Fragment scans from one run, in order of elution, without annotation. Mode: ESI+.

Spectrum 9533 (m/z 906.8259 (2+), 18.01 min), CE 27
226.950 100
362.924 90
430.911 87
498.898 18
294.937 14
158.963 14
173.499 14
566.884 9
90.976 7
634.872 3

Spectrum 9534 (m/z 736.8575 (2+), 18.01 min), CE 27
226.950 100
362.924 51
430.910 41
158.963 26
173.505 21
90.976 17
173.495 14
498.898 13
464.805 10
294.937 7
566.885 6
1065.431 4
79.212 4
619.717 4

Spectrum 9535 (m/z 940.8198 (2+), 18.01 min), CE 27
226.950 100
362.925 38
430.910 37
158.963 35
173.496 34
90.976 22
173.506 21
294.937 8
407.201 7
566.886 7
498.898 7
407.147 7
150.119 7
1384.939 7

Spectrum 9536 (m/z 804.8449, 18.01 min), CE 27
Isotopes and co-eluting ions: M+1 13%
226.950 100
621.481 37
362.924 34
158.963 33
430.911 27
90.976 22
146.981 21
184.072 12
599.501 9
745.475 9
464.807 8
294.937 7
133.085 5
86.096 5

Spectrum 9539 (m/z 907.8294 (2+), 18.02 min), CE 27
226.950 100
173.498 71
362.924 51
430.912 48
431.915 40
158.963 38
363.928 26
227.953 22
90.976 19
498.900 13
173.507 12
1697.061 10
154.003 10
993.529 9

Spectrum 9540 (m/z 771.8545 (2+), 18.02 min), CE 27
226.950 100
362.924 58
173.496 36
430.910 29
431.914 25
227.953 25
173.506 22
363.927 21
158.963 20
90.976 16
184.072 15
294.937 11
406.367 7
406.401 6

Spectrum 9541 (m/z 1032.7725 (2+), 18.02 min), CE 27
173.504 100
420.883 100
226.950 83
488.868 54
173.495 54
430.910 49
352.895 42
362.924 36
556.857 32
1696.952 30
407.734 29
407.798 28
407.769 26
158.963 24

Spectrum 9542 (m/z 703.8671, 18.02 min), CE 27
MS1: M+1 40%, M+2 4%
226.950 100
227.953 35
158.963 24
184.072 21
362.926 12
90.976 10
363.928 9
430.913 6
133.086 6
89.059 5
294.937 4
294.786 4
103.853 4
399.861 4

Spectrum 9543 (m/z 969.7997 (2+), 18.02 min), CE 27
173.505 100
226.950 94
173.495 63
158.963 44
430.910 20
362.924 20
406.503 20
406.647 20
1697.046 20
406.547 19
107.042 18
306.953 17
611.218 16
268.304 16

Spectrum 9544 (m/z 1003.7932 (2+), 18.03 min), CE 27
173.500 100
226.950 43
158.963 17
406.932 13
406.958 12
406.862 10
90.976 10
458.823 10
1370.193 10
362.926 10
1953.750 10
1716.711 9
650.659 9
172.611 9

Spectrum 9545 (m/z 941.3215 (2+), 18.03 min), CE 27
226.950 100
173.503 52
158.963 39
430.910 32
362.924 31
90.976 17
498.898 11
173.494 9
566.884 9
204.976 7
1692.809 7
1034.006 7
1805.219 6
260.583 6

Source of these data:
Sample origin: Helicoverpa armigera
Acquired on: Thermo Fusion Tribrid Orbitrap
Method: positive mode
Treatment: artificial diet (control)
Time: early response (0.5-6 h)
Material: whole larvae
Medium: artificial diet
Sample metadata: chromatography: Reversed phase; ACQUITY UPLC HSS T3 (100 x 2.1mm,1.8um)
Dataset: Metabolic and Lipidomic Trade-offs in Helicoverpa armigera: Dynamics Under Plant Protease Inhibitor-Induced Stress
